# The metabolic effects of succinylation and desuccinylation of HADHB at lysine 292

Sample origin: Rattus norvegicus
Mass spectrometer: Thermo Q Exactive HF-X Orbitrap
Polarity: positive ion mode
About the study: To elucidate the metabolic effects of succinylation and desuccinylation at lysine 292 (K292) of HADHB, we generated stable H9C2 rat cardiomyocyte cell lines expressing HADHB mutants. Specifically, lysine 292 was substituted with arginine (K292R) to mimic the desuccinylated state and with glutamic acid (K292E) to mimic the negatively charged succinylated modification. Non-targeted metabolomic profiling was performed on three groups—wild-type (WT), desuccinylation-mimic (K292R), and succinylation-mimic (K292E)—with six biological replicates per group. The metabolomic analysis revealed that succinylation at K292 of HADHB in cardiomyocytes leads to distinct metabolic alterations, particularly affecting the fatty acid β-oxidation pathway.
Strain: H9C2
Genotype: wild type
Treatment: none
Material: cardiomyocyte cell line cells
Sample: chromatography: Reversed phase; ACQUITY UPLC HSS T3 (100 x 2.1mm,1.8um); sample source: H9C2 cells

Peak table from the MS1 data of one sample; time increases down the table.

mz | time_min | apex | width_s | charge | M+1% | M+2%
690.557 | 6.69 | 6.4e6 | 30 | 1 | 40 | 48
745.597 | 6.69 | 6.4e6 | 24 | - | - | -
776.550 | 6.69 | 6.1e6 | 33 | - | - | -
721.549 | 6.69 | 5.3e6 | 4 | - | - | -
754.524 | 6.69 | 4.9e6 | 4 | - | - | -
795.611 | 6.69 | 2.9e6 | 7 | - | - | -
558.433 | 6.69 | 2.8e6 | 4 | - | - | -
385.342 | 6.69 | 2.6e6 | 3 | - | - | -
755.538 | 6.69 | 2.4e6 | 13 | - | - | -
377.268 | 6.69 | 2.1e6 | 10 | - | - | -
532.340 | 6.69 | 1.9e6 | 7 | - | - | -
228.268 | 6.69 | 1.9e6 | 13 | - | - | -
81.505 | 6.69 | 1.8e6 | 25 | - | - | -
86.951 | 6.69 | 1.6e6 | 20 | - | - | -
84.395 | 6.69 | 1.5e6 | 16 | - | - | -
78.503 | 6.69 | 1.5e6 | 18 | - | - | -
786.688 | 6.69 | 1.3e6 | 4 | - | - | -
199.148 | 6.70 | 3.1e6 | 4 | - | - | -
832.578 | 6.70 | 2.9e6 | 22 | - | - | -
161.096 | 6.70 | 2.4e6 | 4 | - | - | -
818.598 | 6.70 | 2.4e6 | 14 | - | - | -
294.206 | 6.70 | 1.6e6 | 3 | - | - | -
125.000 | 6.70 | 1.5e6 | 5 | - | - | -
279.232 | 6.70 | 1.4e6 | 10 | - | - | -
609.524 | 6.70 | 1.3e6 | 4 | - | - | -
466.292 | 6.71 | 7.6e6 | 6 | - | - | -
313.275 | 6.71 | 6.6e6 | 4 | - | - | -
269.211 | 6.71 | 1.8e6 | 9 | - | - | -
139.146 | 6.71 | 1.5e6 | 5 | - | - | -
175.148 | 6.71 | 1.4e6 | 6 | - | - | -
747.565 | 6.72 | 1.0e7 | 7 | - | - | -
424.282 | 6.72 | 6.9e6 | 4 | - | - | -
412.343 | 6.72 | 2.4e6 | 3 | - | - | -
410.310 | 6.74 | 8.7e6 | 4 | - | - | -
199.169 | 6.74 | 7.6e6 | 4 | - | - | -
542.389 | 6.74 | 4.4e6 | 3 | - | - | -
280.264 | 6.74 | 3.3e6 | 6 | - | - | -
774.538 | 6.74 | 3.2e6 | 13 | - | - | -
459.291 | 6.74 | 3.1e6 | 4 | - | - | -
346.332 | 6.74 | 2.9e6 | 4 | - | - | -
602.446 | 6.75 | 9.2e6 | 4 | 1 | 37 | -
365.288 | 6.75 | 3.8e6 | 4 | - | - | -
570.277 | 6.75 | 3.3e6 | 5 | - | - | -
321.264 | 6.75 | 3.2e6 | 4 | - | - | -
394.316 | 6.75 | 2.2e6 | 4 | - | - | -
302.215 | 6.75 | 1.9e6 | 11 | - | - | -
382.315 | 6.76 | 8.8e6 | 5 | - | - | -
431.297 | 6.76 | 6.0e6 | 4 | - | - | -
286.311 | 6.76 | 4.3e6 | 11 | - | - | -
547.503 | 6.76 | 4.1e6 | 4 | - | - | -
338.290 | 6.76 | 3.0e6 | 4 | - | - | -
255.232 | 6.77 | 5.1e6 | 5 | - | - | -
475.323 | 6.77 | 4.9e6 | 4 | - | - | -
548.509 | 6.77 | 4.8e6 | 4 | - | - | -
522.504 | 6.77 | 4.5e6 | 5 | - | - | -
356.352 | 6.77 | 3.1e6 | 8 | - | - | -
409.318 | 6.77 | 3.0e6 | 3 | - | - | -
249.184 | 6.77 | 2.7e6 | 5 | - | - | -
131.629 | 6.77 | 2.3e6 | 3 | - | - | -
101.088 | 6.79 | 8.3e6 | 8 | - | - | -
425.343 | 6.79 | 6.1e6 | 5 | - | - | -
928.877 | 6.79 | 4.7e6 | 3 | 1 | 89 | -
392.288 | 6.79 | 4.5e6 | 13 | - | - | -
549.517 | 6.79 | 3.1e6 | 3 | - | - | -
237.221 | 6.79 | 2.3e6 | 4 | - | - | -
806.711 | 6.80 | 6.6e6 | 4 | - | - | -
101.093 | 6.80 | 5.7e6 | 7 | - | - | -
721.560 | 6.80 | 3.9e6 | 10 | - | - | -
205.123 | 6.80 | 2.6e6 | 4 | - | - | -
124.087 | 6.81 | 4.6e6 | 5 | - | - | -
124.082 | 6.82 | 5.4e6 | 5 | - | - | -
450.297 | 6.82 | 3.5e6 | 4 | - | - | -
339.290 | 6.83 | 7.6e6 | 8 | - | - | -
149.096 | 6.83 | 4.3e6 | 4 | - | - | -
267.172 | 6.83 | 4.1e6 | 4 | - | - | -
570.284 | 6.85 | 2.0e6 | 7 | - | - | -
271.226 | 6.86 | 9.7e6 | 5 | - | - | -
296.186 | 6.86 | 9.5e6 | 4 | - | - | -
407.387 | 6.86 | 4.6e6 | 34 | - | - | -
219.138 | 6.86 | 2.9e6 | 4 | - | - | -
252.052 | 6.86 | 2.4e6 | 4 | - | - | -
84.619 | 6.86 | 1.6e6 | 7 | - | - | -
87.510 | 6.86 | 1.2e6 | 5 | - | - | -
352.307 | 6.87 | 1.1e7 | 4 | - | - | -
309.206 | 6.87 | 8.6e6 | 4 | - | - | -
747.574 | 6.87 | 7.8e6 | 7 | - | - | -
302.216 | 6.87 | 7.3e6 | 8 | - | - | -
834.593 | 6.87 | 5.0e6 | 8 | - | - | -
794.612 | 6.87 | 4.5e6 | 4 | - | - | -
813.618 | 6.87 | 3.3e6 | 6 | 1 | 49 | -
550.389 | 6.87 | 2.3e6 | 7 | - | - | -
340.292 | 6.87 | 2.2e6 | 4 | - | - | -
113.060 | 6.87 | 2.1e6 | 7 | - | - | -
405.477 | 6.87 | 2.0e6 | 5 | - | - | -
300.290 | 6.87 | 1.8e6 | 4 | - | - | -
75.064 | 6.87 | 1.8e6 | 5 | - | - | -
87.045 | 6.87 | 1.3e6 | 5 | - | - | -
81.618 | 6.87 | 1.1e6 | 4 | - | - | -
720.540 | 6.88 | 7.9e6 | 3 | - | - | -
751.541 | 6.88 | 7.0e6 | 17 | - | - | -
